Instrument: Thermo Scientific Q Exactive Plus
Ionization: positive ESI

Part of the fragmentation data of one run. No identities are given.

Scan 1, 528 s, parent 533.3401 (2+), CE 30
m/z 80.055 (93) | 87.044 (178) | 89.060 (1000) | 102.068 (92) | 133.086 (639) | 177.112 (243) | 199.125 (59) | 221.139 (133) | 229.652 (72) | 243.152 (80) | 251.665 (70) | 516.315 (109) | 524.827 (215) | 525.329 (109).

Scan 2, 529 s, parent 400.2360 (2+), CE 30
m/z 59.050 (503) | 67.846 (282) | 87.044 (376) | 89.060 (496) | 97.422 (116) | 103.039 (313) | 117.055 (1000) | 133.086 (230) | 161.081 (79) | 177.112 (130) | 221.138 (62) | 243.650 (57) | 382.718 (72) | 383.221 (59).

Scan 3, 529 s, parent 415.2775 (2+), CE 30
m/z 59.050 (318) | 73.029 (179) | 80.055 (116) | 87.044 (136) | 89.060 (783) | 102.067 (111) | 117.055 (1000) | 124.081 (88) | 133.086 (438) | 161.081 (83) | 177.112 (159) | 221.139 (88) | 243.650 (62) | 406.746 (125).

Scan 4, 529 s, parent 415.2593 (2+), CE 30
m/z 59.050 (342) | 73.029 (129) | 80.055 (68) | 87.044 (127) | 89.060 (718) | 102.068 (101) | 117.055 (1000) | 124.081 (69) | 133.086 (399) | 161.081 (89) | 177.112 (171) | 221.138 (93) | 406.746 (129) | 407.247 (61).

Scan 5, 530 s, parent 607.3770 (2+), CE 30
m/z 87.044 (1000) | 89.060 (753) | 102.068 (79) | 131.070 (140) | 133.086 (555) | 177.112 (196) | 221.138 (78) | 228.644 (85) | 250.658 (96) | 359.160 (244) | 482.230 (124) | 580.853 (142) | 589.858 (170) | 607.386 (119).

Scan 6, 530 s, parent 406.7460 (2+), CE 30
m/z 59.050 (380) | 73.029 (102) | 80.055 (62) | 87.044 (97) | 89.060 (658) | 102.068 (41) | 117.055 (1000) | 133.086 (291) | 161.081 (69) | 177.112 (137) | 199.125 (49) | 221.139 (60).

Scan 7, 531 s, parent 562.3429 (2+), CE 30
m/z 87.044 (519) | 89.060 (1000) | 103.039 (570) | 131.070 (114) | 133.086 (677) | 147.065 (144) | 177.112 (223) | 221.139 (145) | 229.652 (102) | 251.665 (102) | 536.312 (93) | 544.824 (253) | 545.326 (148) | 562.343 (181).

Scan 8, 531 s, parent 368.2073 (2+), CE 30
m/z 67.811 (71) | 84.081 (94) | 124.076 (211) | 125.084 (284) | 126.092 (92) | 211.607 (82) | 235.133 (80) | 265.144 (195) | 265.647 (70) | 274.149 (122) | 336.691 (292) | 337.194 (96) | 359.205 (94) | 368.208 (1000).

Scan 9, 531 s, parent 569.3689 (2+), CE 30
m/z 87.044 (260) | 89.060 (1000) | 103.039 (63) | 131.070 (71) | 133.086 (656) | 177.112 (207) | 221.139 (66) | 229.155 (55) | 560.858 (172) | 561.358 (101) | 569.371 (190) | 1075.632 (60) | 1092.671 (204) | 1093.684 (106).

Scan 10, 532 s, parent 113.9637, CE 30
m/z 52.800 (117) | 73.001 (156) | 79.547 (141) | 85.149 (141) | 91.878 (158) | 97.423 (1000) | 97.429 (216) | 102.617 (133).

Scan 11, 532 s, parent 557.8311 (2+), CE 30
m/z 87.044 (126) | 89.060 (1000) | 133.086 (578) | 177.112 (233) | 210.117 (105) | 232.130 (125) | 254.143 (137) | 548.848 (107) | 549.319 (276) | 557.830 (152) | 789.442 (133) | 833.471 (158) | 877.499 (187) | 921.524 (133).

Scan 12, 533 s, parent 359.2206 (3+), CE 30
m/z 80.055 (296) | 87.044 (116) | 89.060 (1000) | 102.068 (257) | 124.081 (225) | 133.086 (790) | 155.099 (105) | 164.104 (98) | 177.113 (238) | 221.138 (67) | 299.729 (54) | 341.240 (60) | 466.190 (57) | 1018.250 (51).

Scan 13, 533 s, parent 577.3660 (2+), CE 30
m/z 80.055 (93) | 87.044 (200) | 89.060 (1000) | 102.068 (80) | 133.086 (616) | 177.112 (234) | 221.139 (110) | 229.652 (70) | 243.151 (60) | 251.665 (71) | 560.341 (64) | 568.854 (212) | 569.356 (99) | 577.368 (89).

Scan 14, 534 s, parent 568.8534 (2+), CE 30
m/z 80.055 (98) | 87.044 (216) | 89.060 (1000) | 102.067 (75) | 131.070 (43) | 133.086 (718) | 155.099 (46) | 177.112 (278) | 199.126 (85) | 207.639 (47) | 221.139 (146) | 229.652 (59) | 243.152 (77).

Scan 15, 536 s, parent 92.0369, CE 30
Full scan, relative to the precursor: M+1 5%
m/z 52.019 (680) | 89.002 (1000).

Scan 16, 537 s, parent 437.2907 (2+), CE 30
m/z 67.838 (214) | 73.029 (431) | 80.055 (220) | 87.044 (211) | 89.060 (917) | 102.068 (309) | 117.055 (1000) | 124.081 (210) | 133.086 (556) | 146.094 (127) | 177.112 (237) | 221.138 (122) | 228.145 (155) | 428.759 (126).

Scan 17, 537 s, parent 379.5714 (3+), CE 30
m/z 80.055 (237) | 87.044 (131) | 89.060 (1000) | 102.068 (231) | 124.081 (150) | 133.086 (688) | 146.094 (67) | 155.099 (108) | 164.104 (52) | 177.112 (329) | 199.125 (103) | 221.139 (131) | 243.150 (51) | 357.062 (67).

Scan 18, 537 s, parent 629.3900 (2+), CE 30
m/z 87.044 (1000) | 89.060 (821) | 97.424 (65) | 102.068 (59) | 113.060 (75) | 131.071 (158) | 133.086 (478) | 175.096 (72) | 177.112 (233) | 221.139 (61) | 272.670 (66) | 602.868 (175) | 611.873 (104) | 629.391 (182).

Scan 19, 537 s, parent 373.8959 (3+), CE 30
m/z 80.055 (311) | 87.044 (134) | 89.060 (1000) | 102.068 (277) | 124.081 (183) | 133.086 (718) | 134.089 (44) | 146.094 (79) | 155.099 (141) | 164.104 (68) | 168.107 (40) | 177.112 (310) | 199.125 (81) | 221.139 (76).

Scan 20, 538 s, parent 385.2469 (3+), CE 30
m/z 80.055 (224) | 87.044 (218) | 89.060 (1000) | 97.425 (118) | 102.068 (159) | 124.080 (103) | 133.086 (796) | 155.099 (185) | 177.112 (418) | 199.125 (179) | 221.138 (194) | 243.153 (64) | 283.176 (75) | 503.302 (56).

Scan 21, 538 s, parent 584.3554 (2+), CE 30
m/z 87.044 (503) | 89.060 (1000) | 103.039 (596) | 131.070 (130) | 133.086 (617) | 147.065 (142) | 177.112 (242) | 221.138 (131) | 229.652 (100) | 251.664 (98) | 566.838 (312) | 567.337 (131) | 575.843 (120) | 584.357 (267).

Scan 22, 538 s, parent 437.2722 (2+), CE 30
m/z 73.029 (90) | 80.055 (57) | 87.044 (92) | 89.060 (641) | 102.068 (58) | 117.055 (1000) | 133.086 (338) | 161.081 (74) | 177.112 (118) | 221.139 (53) | 221.637 (44) | 243.649 (48) | 428.759 (127) | 429.261 (48).

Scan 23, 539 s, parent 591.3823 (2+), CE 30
m/z 87.044 (232) | 89.060 (1000) | 101.060 (49) | 103.039 (60) | 131.070 (57) | 133.086 (672) | 177.112 (238) | 199.126 (50) | 221.138 (86) | 229.652 (45) | 582.869 (118) | 583.370 (50) | 1136.699 (99) | 1137.701 (52).

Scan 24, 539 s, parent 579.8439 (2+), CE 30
m/z 89.060 (1000) | 90.063 (127) | 133.086 (739) | 177.112 (209) | 210.116 (135) | 232.129 (131) | 254.142 (122) | 571.332 (225) | 579.846 (233) | 789.447 (122) | 833.471 (157) | 877.498 (151) | 921.518 (133) | 965.545 (147).

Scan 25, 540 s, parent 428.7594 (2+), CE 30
m/z 67.777 (54) | 73.029 (96) | 80.055 (72) | 87.044 (182) | 89.060 (734) | 117.055 (1000) | 118.058 (49) | 133.086 (363) | 161.081 (92) | 177.112 (126) | 199.125 (57) | 221.138 (92) | 221.637 (48).

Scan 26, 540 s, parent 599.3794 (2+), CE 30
m/z 87.044 (200) | 89.060 (1000) | 102.067 (112) | 133.086 (725) | 177.112 (254) | 207.639 (53) | 221.139 (134) | 229.652 (76) | 243.151 (58) | 251.665 (76) | 582.353 (62) | 590.866 (236) | 591.368 (104) | 599.381 (159).

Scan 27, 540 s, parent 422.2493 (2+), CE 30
m/z 59.050 (330) | 73.029 (89) | 80.055 (51) | 87.044 (370) | 89.060 (594) | 103.039 (345) | 117.055 (1000) | 118.058 (83) | 131.070 (58) | 133.086 (363) | 161.081 (68) | 175.060 (112) | 177.112 (122) | 413.735 (78).

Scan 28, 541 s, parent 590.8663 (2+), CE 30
m/z 87.044 (211) | 89.060 (1000) | 102.068 (81) | 124.081 (42) | 131.070 (52) | 133.086 (693) | 177.112 (275) | 199.125 (86) | 207.639 (51) | 221.138 (181) | 229.652 (61) | 243.151 (70).

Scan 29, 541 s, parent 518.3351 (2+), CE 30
m/z 73.029 (177) | 80.055 (135) | 87.044 (193) | 89.060 (842) | 102.068 (145) | 133.086 (534) | 149.023 (108) | 177.112 (254) | 193.050 (763) | 199.126 (92) | 221.139 (190) | 229.652 (100) | 237.076 (1000) | 509.821 (107).

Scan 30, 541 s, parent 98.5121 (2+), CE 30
m/z 55.055 (124) | 57.935 (201) | 67.794 (703) | 70.065 (107) | 72.938 (153) | 79.055 (292) | 81.070 (1000) | 87.004 (392) | 88.004 (112) | 90.948 (122) | 98.512 (169) | 113.964 (339) | 116.994 (103) | 131.974 (119).

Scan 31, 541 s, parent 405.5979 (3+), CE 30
m/z 87.044 (195) | 89.060 (1000) | 102.068 (177) | 117.055 (98) | 124.081 (84) | 133.086 (819) | 155.099 (107) | 177.112 (448) | 199.125 (257) | 221.139 (299) | 243.152 (134) | 394.248 (95) | 394.582 (72) | 503.309 (69).

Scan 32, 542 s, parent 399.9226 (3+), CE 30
m/z 87.044 (212) | 89.060 (1000) | 102.067 (166) | 124.081 (135) | 133.086 (957) | 146.094 (58) | 155.099 (173) | 164.104 (74) | 177.112 (568) | 199.125 (321) | 221.139 (318) | 237.076 (112) | 243.152 (134) | 265.166 (101).

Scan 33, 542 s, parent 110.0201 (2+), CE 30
m/z 62.750 (622) | 69.829 (1000) | 78.584 (556) | 97.425 (830) | 140.276 (697) | 184.399 (610).

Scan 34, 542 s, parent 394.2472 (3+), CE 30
m/z 87.044 (130) | 89.060 (1000) | 102.068 (208) | 124.081 (134) | 131.070 (41) | 133.086 (827) | 146.094 (63) | 155.099 (154) | 164.104 (65) | 177.112 (385) | 199.125 (182) | 221.139 (173) | 243.152 (61).

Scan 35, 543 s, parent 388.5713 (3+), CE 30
m/z 87.044 (146) | 89.060 (1000) | 102.067 (267) | 124.081 (154) | 133.086 (767) | 146.094 (68) | 155.099 (143) | 164.105 (47) | 168.107 (42) | 177.112 (366) | 199.125 (78) | 221.138 (85).

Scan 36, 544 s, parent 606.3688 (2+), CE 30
m/z 87.044 (502) | 89.060 (1000) | 103.039 (622) | 131.070 (132) | 133.086 (683) | 147.065 (141) | 177.112 (248) | 221.139 (186) | 229.652 (100) | 359.160 (192) | 588.851 (296) | 589.363 (141) | 597.857 (126) | 606.371 (377).

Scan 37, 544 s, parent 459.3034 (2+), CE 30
m/z 73.029 (258) | 80.055 (208) | 87.044 (198) | 89.060 (1000) | 102.068 (187) | 117.055 (596) | 124.081 (156) | 133.086 (591) | 146.094 (85) | 177.112 (217) | 206.133 (68) | 221.139 (98) | 228.146 (80) | 450.774 (87).

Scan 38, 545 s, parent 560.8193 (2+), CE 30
m/z 80.055 (73) | 87.044 (411) | 89.060 (1000) | 97.424 (90) | 102.068 (65) | 103.039 (673) | 124.081 (50) | 131.070 (86) | 133.086 (627) | 147.065 (91) | 177.112 (249) | 199.125 (98) | 221.139 (109) | 505.302 (53).

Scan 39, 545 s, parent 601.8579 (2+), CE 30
m/z 87.044 (188) | 89.060 (1000) | 133.086 (568) | 177.112 (225) | 210.116 (134) | 592.873 (154) | 593.346 (225) | 593.846 (104) | 601.859 (292) | 833.475 (106) | 877.496 (119) | 921.522 (108) | 965.549 (105) | 1009.578 (128).

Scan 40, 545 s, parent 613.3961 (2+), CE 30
m/z 86.060 (84) | 87.044 (292) | 89.060 (1000) | 103.039 (83) | 131.070 (76) | 133.086 (688) | 177.112 (270) | 199.125 (60) | 221.139 (130) | 586.362 (73) | 604.883 (150) | 605.384 (60) | 613.397 (219) | 1180.720 (107).

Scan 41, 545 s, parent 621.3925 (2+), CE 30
m/z 87.044 (227) | 89.060 (1000) | 102.068 (102) | 133.086 (724) | 177.112 (277) | 207.639 (57) | 221.138 (131) | 229.652 (77) | 243.152 (60) | 251.665 (81) | 604.366 (77) | 612.880 (270) | 613.381 (116) | 621.392 (187).

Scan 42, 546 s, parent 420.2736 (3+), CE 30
m/z 87.044 (166) | 89.060 (1000) | 102.068 (165) | 117.055 (102) | 124.081 (105) | 133.086 (847) | 155.099 (128) | 177.112 (409) | 199.126 (216) | 221.139 (232) | 229.653 (76) | 243.152 (121) | 408.921 (108) | 409.258 (79).

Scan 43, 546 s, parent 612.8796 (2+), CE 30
m/z 87.044 (211) | 89.060 (1000) | 102.068 (105) | 117.091 (46) | 124.081 (47) | 131.070 (50) | 133.086 (754) | 155.099 (57) | 177.112 (282) | 199.125 (90) | 207.639 (51) | 221.139 (186) | 229.652 (80) | 243.152 (77).

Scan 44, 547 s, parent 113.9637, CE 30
m/z 68.121 (1000) | 97.423 (447).

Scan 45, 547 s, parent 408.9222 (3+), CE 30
m/z 87.044 (157) | 89.060 (1000) | 102.068 (228) | 124.081 (144) | 133.086 (775) | 146.094 (65) | 155.099 (157) | 164.105 (61) | 177.112 (385) | 199.125 (143) | 221.138 (224) | 243.152 (84) | 283.175 (63) | 352.222 (62).

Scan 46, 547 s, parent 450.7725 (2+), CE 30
m/z 68.105 (71) | 73.029 (71) | 80.055 (55) | 87.044 (146) | 89.060 (698) | 102.068 (41) | 117.055 (1000) | 118.058 (41) | 133.086 (397) | 161.081 (79) | 177.112 (157) | 199.126 (52) | 221.139 (84) | 221.638 (44).

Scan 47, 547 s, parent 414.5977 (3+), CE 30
m/z 87.044 (194) | 89.060 (1000) | 102.068 (197) | 124.081 (112) | 131.070 (48) | 133.086 (828) | 146.094 (62) | 155.099 (92) | 177.112 (370) | 199.126 (195) | 221.139 (256) | 243.152 (75) | 265.165 (53) | 283.175 (50).

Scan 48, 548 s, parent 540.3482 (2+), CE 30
m/z 80.055 (180) | 87.044 (225) | 89.060 (1000) | 102.067 (183) | 124.081 (106) | 133.086 (712) | 177.112 (295) | 199.126 (126) | 221.138 (199) | 229.652 (201) | 243.152 (160) | 251.665 (187) | 273.678 (110) | 531.837 (150).

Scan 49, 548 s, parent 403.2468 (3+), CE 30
m/z 87.044 (144) | 89.060 (1000) | 102.068 (253) | 124.081 (148) | 133.086 (762) | 146.094 (74) | 155.099 (127) | 164.105 (58) | 177.112 (397) | 199.125 (94) | 221.139 (91).

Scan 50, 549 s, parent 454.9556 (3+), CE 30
m/z 97.423 (169) | 102.068 (203) | 124.080 (137) | 131.071 (241) | 133.086 (1000) | 177.113 (486) | 199.125 (212) | 207.640 (126) | 221.138 (288) | 228.643 (188) | 250.657 (121) | 427.756 (182) | 437.935 (184) | 443.278 (156).

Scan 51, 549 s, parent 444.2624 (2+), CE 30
m/z 68.035 (60) | 73.029 (97) | 87.044 (499) | 89.060 (692) | 103.039 (311) | 103.075 (66) | 117.055 (1000) | 131.070 (70) | 133.086 (375) | 161.081 (74) | 175.060 (62) | 177.112 (145) | 221.139 (67) | 435.750 (80).

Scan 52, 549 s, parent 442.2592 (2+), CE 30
m/z 67.787 (59) | 73.029 (259) | 80.055 (143) | 87.044 (231) | 89.060 (803) | 102.067 (127) | 117.055 (1000) | 124.081 (54) | 133.086 (519) | 155.099 (88) | 161.081 (69) | 177.112 (290) | 199.125 (102) | 221.138 (109).

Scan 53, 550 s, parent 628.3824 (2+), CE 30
m/z 87.044 (554) | 89.060 (1000) | 102.068 (100) | 103.039 (712) | 131.070 (111) | 133.086 (792) | 147.065 (175) | 177.112 (262) | 221.138 (108) | 229.652 (132) | 610.865 (372) | 611.366 (131) | 619.870 (107) | 628.384 (501).

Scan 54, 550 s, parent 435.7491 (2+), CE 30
m/z 67.859 (222) | 73.029 (228) | 80.055 (166) | 87.044 (497) | 89.060 (1000) | 97.426 (104) | 103.039 (267) | 117.055 (656) | 130.065 (263) | 133.086 (604) | 177.113 (177) | 181.097 (730) | 182.101 (115) | 221.139 (147).

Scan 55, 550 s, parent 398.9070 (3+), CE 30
m/z 87.044 (378) | 89.060 (1000) | 97.424 (158) | 102.068 (281) | 103.039 (386) | 124.081 (132) | 129.055 (156) | 131.070 (118) | 133.086 (743) | 147.065 (100) | 155.099 (82) | 177.112 (362) | 199.125 (170) | 221.139 (180).

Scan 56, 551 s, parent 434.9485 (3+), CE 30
m/z 102.068 (195) | 124.081 (131) | 131.070 (76) | 133.086 (1000) | 155.099 (139) | 177.112 (508) | 181.097 (108) | 199.125 (195) | 221.139 (337) | 229.652 (78) | 243.152 (164) | 265.165 (90) | 423.598 (109) | 423.932 (124).

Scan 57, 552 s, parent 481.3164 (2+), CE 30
m/z 73.029 (343) | 80.055 (226) | 87.044 (269) | 89.060 (1000) | 102.068 (289) | 117.055 (851) | 124.081 (175) | 133.086 (646) | 177.112 (295) | 221.138 (216) | 228.146 (170) | 229.651 (125) | 454.287 (127) | 473.291 (141).

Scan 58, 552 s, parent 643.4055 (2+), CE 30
m/z 89.060 (1000) | 102.068 (87) | 131.070 (59) | 133.086 (770) | 177.112 (284) | 199.125 (63) | 221.138 (134) | 229.652 (126) | 243.151 (71) | 251.664 (100) | 626.379 (70) | 634.893 (347) | 635.395 (146) | 643.406 (275).

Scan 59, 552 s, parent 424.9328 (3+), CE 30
m/z 89.060 (1000) | 102.068 (198) | 103.039 (411) | 109.057 (103) | 124.081 (91) | 129.055 (87) | 131.070 (104) | 133.086 (758) | 147.065 (122) | 177.112 (340) | 199.126 (95) | 221.139 (98) | 407.579 (106) | 407.912 (87).

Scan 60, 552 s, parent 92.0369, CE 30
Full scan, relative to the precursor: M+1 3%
m/z 52.019 (822) | 68.076 (408) | 68.080 (1000) | 89.002 (601) | 90.001 (195).
